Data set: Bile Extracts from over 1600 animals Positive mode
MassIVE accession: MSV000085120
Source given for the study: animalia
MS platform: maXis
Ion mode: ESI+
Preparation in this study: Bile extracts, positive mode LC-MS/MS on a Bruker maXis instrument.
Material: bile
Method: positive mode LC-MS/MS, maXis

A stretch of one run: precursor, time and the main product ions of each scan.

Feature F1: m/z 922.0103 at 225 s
high: 922.0070
mid: 644.0294 781.4598
low: 264.9322 301.1226

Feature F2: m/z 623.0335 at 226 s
high: 477.9886 540.0061 558.0154 623.0324
mid: 331.9515 393.9689 413.9763 415.9741 455.9854 475.9907

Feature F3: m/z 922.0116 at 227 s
high: 922.0119
mid: 301.1539
low: 193.0533 541.1307 565.9556 789.9101

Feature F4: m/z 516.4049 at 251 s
high: 516.4003
mid: 123.1106 133.1065 145.1026 227.1378 251.1800 253.2005 367.2832 463.3716 480.3652

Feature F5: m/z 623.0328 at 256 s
high: 477.9904 540.0045 558.0170 623.0325
mid: 331.9541 393.9673 413.9734 415.9737 455.9864 475.9920

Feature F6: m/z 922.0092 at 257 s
high: 922.0161
mid: 149.1383 177.9908

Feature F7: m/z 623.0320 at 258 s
high: 477.9888 540.0067 558.0161 623.0315
mid: 393.9694 413.9753 415.9726 455.9854 475.9942 541.0096

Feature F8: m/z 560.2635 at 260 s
high: 560.2599
low: 154.1339 187.0608 290.1464 291.1348 338.9449 442.2847 477.3048 484.1331 525.2440

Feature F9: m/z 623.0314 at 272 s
high: 477.9888 540.0048 558.0167 623.0314
mid: 393.9695 413.9769 415.9717 455.9855 475.9915 541.0109

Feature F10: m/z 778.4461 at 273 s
high: 367.2979 385.3083 403.3184
mid: 368.3002 386.3119 404.3237 421.3293 439.3384 483.2730
low: 465.2641

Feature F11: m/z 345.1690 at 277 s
high: 217.0867
mid: 157.1045 177.0572 218.0944 229.0844 235.1498 243.0995 253.1509 299.1593 345.1688

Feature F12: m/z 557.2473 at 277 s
high: 557.2422
mid: 477.2864 527.2512 539.1810 539.2349 541.2382
low: 425.3019 503.2077 521.2020 540.2657

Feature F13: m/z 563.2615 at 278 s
high: 142.9392 443.3123 563.2595
mid: 144.9374 411.3275 444.3109
low: 337.2815 429.3327 461.3390 561.2458

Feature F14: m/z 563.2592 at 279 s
high: 142.9396 443.3152 563.2658
mid: 213.1371 213.1663 444.3171 561.2313 561.2914
low: 254.1952 429.3237

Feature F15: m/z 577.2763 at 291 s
high: 577.2772
mid: 142.9393 457.2845 457.3289 575.2668
low: 144.9414 160.9478 253.2015 441.3043 458.3309

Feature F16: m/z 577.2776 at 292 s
high: 577.2786
mid: 140.0741 142.9389 457.3018 457.3339 575.2399 575.2688
low: 144.9312 458.3187 498.3277

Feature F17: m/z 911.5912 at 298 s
high: 351.3028 352.3048 355.2618 369.3136 373.2719 387.3236 449.2698 467.2809
mid: 370.3162 450.2724

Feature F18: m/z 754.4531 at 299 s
high: 351.3027 369.3137 449.2703 467.2814
mid: 352.3067 370.3169 387.3224 450.2738 451.2711 468.2836

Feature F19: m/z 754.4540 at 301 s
high: 351.3032 369.3121 449.2693 467.2806
mid: 352.3070 370.3178 387.3218 388.3268 450.2738 468.2828

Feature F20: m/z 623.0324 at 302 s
high: 477.9880 540.0067 558.0167 623.0318
mid: 331.9535 393.9695 413.9765 415.9707 455.9857 475.9944

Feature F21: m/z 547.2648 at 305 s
high: 142.9391
mid: 281.2250 351.3051 395.3250 413.3380 414.3404 427.3134 428.3190 445.3391 547.2698

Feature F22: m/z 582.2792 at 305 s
high: 541.2507 559.2607
mid: 427.3167 523.2409 541.1423 542.2516 543.2422 560.2673 561.2640 582.2711

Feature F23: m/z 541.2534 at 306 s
high: 541.2480
mid: 351.3079 427.3177 461.2671 461.3021 462.3036 523.2147
low: 152.1669 239.1568 443.2906

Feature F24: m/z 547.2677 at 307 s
high: 142.9401
mid: 395.3307 413.3373 427.3173 547.2695
low: 253.1947 255.2074 428.3222 445.3277 475.2918

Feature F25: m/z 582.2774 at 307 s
high: 541.2505 542.2508 559.2620
mid: 351.2957 542.1996 543.2482 560.2656 561.2576 582.2712
low: 427.3309

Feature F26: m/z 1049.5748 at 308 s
high: 547.2682 548.2716
mid: 351.2977 369.3205 413.3369 427.3131 428.3259 467.2806 489.3124 969.6152

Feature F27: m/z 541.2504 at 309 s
high: 541.2488
mid: 142.9414 145.0992 171.1208 213.1494 351.3046 427.3301 443.3067 461.3253 523.2386

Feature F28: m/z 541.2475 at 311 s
high: 541.2460
mid: 173.1208 253.1959 351.2982 426.2909 427.3066 444.3080 505.2375 523.2446 538.2933

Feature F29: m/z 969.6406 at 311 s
high: 351.2998 369.3128 413.3026 414.3097 431.3127 449.2716 467.2798
mid: 387.3213 432.3145 489.3132

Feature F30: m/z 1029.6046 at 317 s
high: 461.2715 463.2855 479.2815 481.2967
mid: 399.3234 401.3378 462.2717 464.2895 480.2844 482.3037

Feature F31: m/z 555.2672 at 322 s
high: 555.2653
mid: 537.2510
low: 241.2015 365.3157 367.3310 459.3246 463.2867 475.2966 519.2298 553.2372

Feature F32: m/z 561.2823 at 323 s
high: 142.9401 561.2828
mid: 559.2629
low: 144.9326 160.9563 365.3172 441.3251 463.2874 543.2680 556.2802

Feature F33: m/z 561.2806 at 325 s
high: 142.9401 561.2823
low: 144.9379 160.9526 441.3307 442.2964 442.3368 471.3039 559.2230 559.2697

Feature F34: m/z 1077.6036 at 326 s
high: 561.2811
mid: 441.3427 442.3412 459.3174 543.2700 562.2820 563.2728 997.6311 1077.5928
low: 559.2778

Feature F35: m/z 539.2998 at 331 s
high: 184.0731 459.3412
mid: 104.1128 441.3344 442.3324 457.3261 460.3464 477.3615
low: 142.9409 459.2079

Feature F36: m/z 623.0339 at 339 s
high: 477.9889 540.0067 558.0154 623.0344
mid: 331.9547 393.9702 413.9752 415.9737 455.9876 475.9911

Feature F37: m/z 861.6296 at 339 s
high: 395.2921
mid: 157.1028 277.2181 396.2958 413.3016 441.2971 459.2948 460.3116
low: 159.1129 251.1990

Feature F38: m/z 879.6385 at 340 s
high: 395.2916 396.2929 457.3289
mid: 253.1967 255.2117 271.2026 397.3036 413.2953 415.3167 458.3276

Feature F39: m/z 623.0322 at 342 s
high: 477.9872 540.0045 558.0163 623.0295
mid: 393.9674 413.9805 415.9725 455.9815 475.9942 541.0065

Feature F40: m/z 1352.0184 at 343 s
high: 397.3084 415.3187
mid: 398.3124 416.3221 883.6667 901.6778 902.6804
low: 417.3252 884.6723 903.6846

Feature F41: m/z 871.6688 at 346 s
high: 367.2978 385.3076
mid: 349.2866 350.2921 368.2992 386.3102 397.3080 398.3114 415.3157
low: 113.1005

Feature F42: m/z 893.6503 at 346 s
high: 473.3206
mid: 443.3132 474.3247
low: 444.3135 471.3051 475.3301 491.3311

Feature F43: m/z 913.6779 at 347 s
high: 397.3080 409.3092 410.3112 415.3185 427.3185
mid: 253.1954 255.2099 271.2053 398.3124 428.3217

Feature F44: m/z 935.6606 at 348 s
high: 473.3219 485.3220
mid: 474.3258 486.3259
low: 441.3303 471.3058 475.3276 487.3286 491.3360

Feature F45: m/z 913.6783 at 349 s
high: 397.3084 409.3086 415.3189 427.3179
mid: 255.2099 273.2208 398.3128 410.3120 411.3218 429.3340

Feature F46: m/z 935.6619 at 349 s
high: 473.3219 485.3223
mid: 474.3257 486.3246 487.3375
low: 441.3319 471.3088 475.3269 488.3375 491.3307

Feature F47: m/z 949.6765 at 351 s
high: 485.3232 487.3362 499.3380 500.3382
mid: 423.3218 441.3345 473.3230 474.3243 486.3261 488.3460

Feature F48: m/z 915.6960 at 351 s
high: 397.3085 409.3118 411.3259 415.3205 427.3190 429.3353 499.3379
mid: 398.3086 412.3248 416.3170

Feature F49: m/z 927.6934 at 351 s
high: 397.3082 409.3080 411.3228 415.3177 423.3244 427.3135 429.3367 441.3379 473.3206 474.3218

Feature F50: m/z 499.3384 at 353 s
high: 184.0746 499.3358
mid: 104.1096 125.0036 185.0767 496.3376
low: 258.1104 313.2768 478.3250 497.3241

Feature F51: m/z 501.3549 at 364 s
high: 499.3366 501.3530
mid: 455.3466 499.2513
low: 120.9714 456.3552 463.2864 473.3633 481.2978 481.3462

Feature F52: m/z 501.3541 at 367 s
high: 501.3530
mid: 499.3335
low: 95.0944 148.1285 455.2881 455.3525 463.9533 465.2958 499.1734 499.2551

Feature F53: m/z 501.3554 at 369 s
high: 499.3384 501.3543
low: 205.1596 302.9373 351.2882 423.3207 455.3419 481.3105 499.1898 499.2534

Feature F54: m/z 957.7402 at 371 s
high: 425.3393 426.3424 443.3490
mid: 444.3538
low: 253.1952 407.3309 423.3244 427.3423 441.3355 445.3589

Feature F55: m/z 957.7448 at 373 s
high: 425.3399 443.3504
mid: 171.1455 407.3215 423.3253 426.3463 427.3490 441.3286 444.3504
low: 442.3436

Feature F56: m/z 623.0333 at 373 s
high: 477.9886 540.0056 558.0155 623.0320
mid: 331.9550 393.9683 413.9757 415.9718 455.9858 475.9924

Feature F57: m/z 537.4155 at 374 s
high: 145.1051 227.1782 253.1951 255.2115 423.3204 483.3772
mid: 213.1656 215.1815 313.2155 441.3312

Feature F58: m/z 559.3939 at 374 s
high: 559.3992
mid: 501.2977 501.3407 517.3530 523.3287 535.3265
low: 185.1302 269.2265 503.3130 557.3904

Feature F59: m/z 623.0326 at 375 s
high: 477.9897 540.0054 558.0150 623.0319
mid: 331.9538 393.9704 413.9694 415.9713 455.9851 475.9928

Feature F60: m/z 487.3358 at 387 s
high: 487.3378
mid: 485.3663
low: 328.2296 386.3135

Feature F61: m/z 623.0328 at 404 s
high: 477.9873 540.0060 558.0189 623.0326
mid: 331.9552 393.9711 413.9739 455.9891 475.9895 541.0085

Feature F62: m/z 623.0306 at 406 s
high: 477.9870 540.0048 558.0178 623.0335
mid: 331.9540 393.9680 413.9759 415.9750 455.9846 475.9909

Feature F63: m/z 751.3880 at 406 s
high: 751.3956
mid: 121.1066 129.0741 133.0870 163.1495 184.0758 206.8810 330.9319 594.8083

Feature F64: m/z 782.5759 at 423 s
high: 146.9807 184.0752
mid: 226.9528 577.5126 599.4742 599.5095 600.5148 723.5049 782.5771
low: 723.3981

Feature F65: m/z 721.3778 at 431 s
high: 721.3765
mid: 184.0748
low: 226.9616 269.8060

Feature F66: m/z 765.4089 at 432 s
high: 184.0746 765.4073
mid: 125.0054 185.0777 325.2180 326.2093
low: 349.2180 379.2781 437.1991 645.4680

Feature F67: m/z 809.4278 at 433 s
high: 184.0763 809.4259
mid: 146.9833 184.0327 690.4971
low: 124.9962 260.9551 325.2045 625.5225 793.6483

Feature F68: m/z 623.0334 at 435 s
high: 477.9902 540.0051 558.0171 623.0324
mid: 393.9697 413.9725 415.9720 455.9871 475.9964 541.0080

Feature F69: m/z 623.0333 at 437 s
high: 477.9879 540.0060 558.0148 623.0320
mid: 351.9617 393.9701 413.9772 415.9727 455.9826 475.9924

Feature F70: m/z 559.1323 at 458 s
high: 559.1334
mid: 139.0271 216.9266 501.3212

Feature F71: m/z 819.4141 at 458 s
high: 184.0748
mid: 135.0035 135.0838 175.1156 185.0723 193.1261 207.0657 309.1826 533.2539
low: 283.1050

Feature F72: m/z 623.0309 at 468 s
high: 477.9890 540.0029 558.0154 623.0297
mid: 331.9567 393.9707 413.9730 455.9858 475.9922 541.0092

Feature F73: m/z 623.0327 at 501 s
high: 477.9872 540.0040 558.0174 623.0288
mid: 351.9597 393.9717 413.9791 415.9753 455.9898 475.9911

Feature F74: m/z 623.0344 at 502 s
high: 477.9901 540.0074 558.0106 623.0345
mid: 331.9563 393.9653 413.9787 415.9681 455.9846 475.9908

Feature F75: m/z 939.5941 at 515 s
high: 939.5983
mid: 158.9575 184.0735 200.9533 226.9518
low: 270.9466 326.8976 336.9272 362.9206 404.9228

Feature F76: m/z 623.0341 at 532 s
high: 477.9890 540.0074 623.0312
mid: 216.9260 393.9702 413.9736 415.9682 455.9940 475.9959 558.0188

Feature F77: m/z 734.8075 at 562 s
high: 158.9672 200.9528 226.9532
mid: 135.0003 216.9199 226.9014 270.9854 294.9524 336.9356 569.3893

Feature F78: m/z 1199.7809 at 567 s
high: 1199.7841
mid: 226.9528 420.8769 488.8829 1197.7466
low: 355.0648 509.1256 515.1716 558.8571 692.8323

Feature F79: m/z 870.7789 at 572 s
high: 226.9515
mid: 158.9642 200.9560 218.9210 226.8967 270.9762 294.9399 362.9236 394.8860 430.9169

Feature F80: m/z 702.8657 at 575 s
high: 226.9525
mid: 158.9656 227.9545 362.9236
low: 140.0764 162.0498 200.9389 216.9298 294.9303 430.9208

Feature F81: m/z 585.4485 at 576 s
high: 585.4501
mid: 135.0062 158.9630 184.8930 216.9247 226.9510 244.9849 258.9334 529.3893 531.3683

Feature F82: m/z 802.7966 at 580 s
high: 226.9520
mid: 158.9627 200.9470 227.9504 270.9754 294.9442 327.0286 362.9266 394.8631 430.8997

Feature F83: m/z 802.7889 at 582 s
high: 158.9650 226.9504
mid: 200.9492 216.9224 218.9251 226.9166 270.9751 294.9372 362.9128 528.8625

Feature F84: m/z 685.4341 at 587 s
high: 685.4337

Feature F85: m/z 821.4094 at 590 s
high: 226.9515 685.4374
mid: 158.9634 216.9199 274.8864 294.9379 685.2903 685.3267 686.4479 687.4280

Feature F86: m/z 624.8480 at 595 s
high: 622.0252
mid: 158.9668 216.9206 226.9505 393.9710 477.9868 540.0085 557.9914 621.9088 623.0318

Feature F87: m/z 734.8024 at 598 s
high: 158.9654 226.9507
mid: 135.0082 200.9491 226.8470 226.9019 270.9766 324.8936 362.9190 691.5106

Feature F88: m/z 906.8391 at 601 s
high: 226.9516 362.9281
mid: 158.9678 216.9220 294.9398 430.9106 498.8843 566.8821 634.8823
low: 200.9586

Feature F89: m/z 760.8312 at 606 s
high: 216.9243 226.9536
mid: 158.9641 184.0795 200.9529 218.9191 284.9077 294.9490 352.8953 420.8717

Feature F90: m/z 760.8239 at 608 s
high: 226.9525
mid: 158.9692 161.0116 200.9558 216.9223 218.9224 294.9476 352.8894 362.9215 420.8853

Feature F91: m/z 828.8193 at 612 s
high: 216.9212 226.9527
mid: 158.9684 200.9561 218.9140 336.9239 352.9025 354.8900 362.9260 420.8697

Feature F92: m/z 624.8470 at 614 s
high: 622.0269
mid: 158.9690 200.9516 216.9249 226.9520 477.9830 540.0114 623.0262
low: 393.9635 413.9690

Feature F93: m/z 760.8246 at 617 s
high: 216.9223 226.9506
mid: 135.0007 158.9674 184.0770 217.9291 218.9157 294.9359 352.8961 362.9379

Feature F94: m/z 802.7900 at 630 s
high: 226.9499
mid: 135.0043 158.9667 200.9512 270.9814 294.9332 326.9207 362.8902 362.9223 430.9211

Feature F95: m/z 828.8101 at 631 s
high: 216.9233 226.9516
mid: 158.9634 200.9565 218.9183 336.9166 352.8834 354.8670 362.9194 420.8815

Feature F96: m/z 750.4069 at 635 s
high: 709.3819 710.3861 711.3817
mid: 216.9215 218.9180 226.9512 243.9251 270.9869 362.9292 712.3755

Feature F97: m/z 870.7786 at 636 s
high: 226.9497
mid: 158.9653 200.9510 226.9030 256.9476 270.9728 294.9402 362.9184 430.9109 868.6489

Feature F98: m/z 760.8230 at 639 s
high: 216.9193 226.9529
mid: 135.0067 158.9632 200.9476 294.9306 352.9005 354.8943 362.9256 420.8836

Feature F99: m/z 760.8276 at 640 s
high: 216.9210 226.9504
mid: 158.9624 184.0746 200.9512 218.8865 218.9237 336.9309 352.8971 362.9185

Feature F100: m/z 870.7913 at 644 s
high: 226.9521
mid: 158.9659 200.9490 216.9177 227.9530 255.9749 270.9837 362.9242 430.9090 868.6631
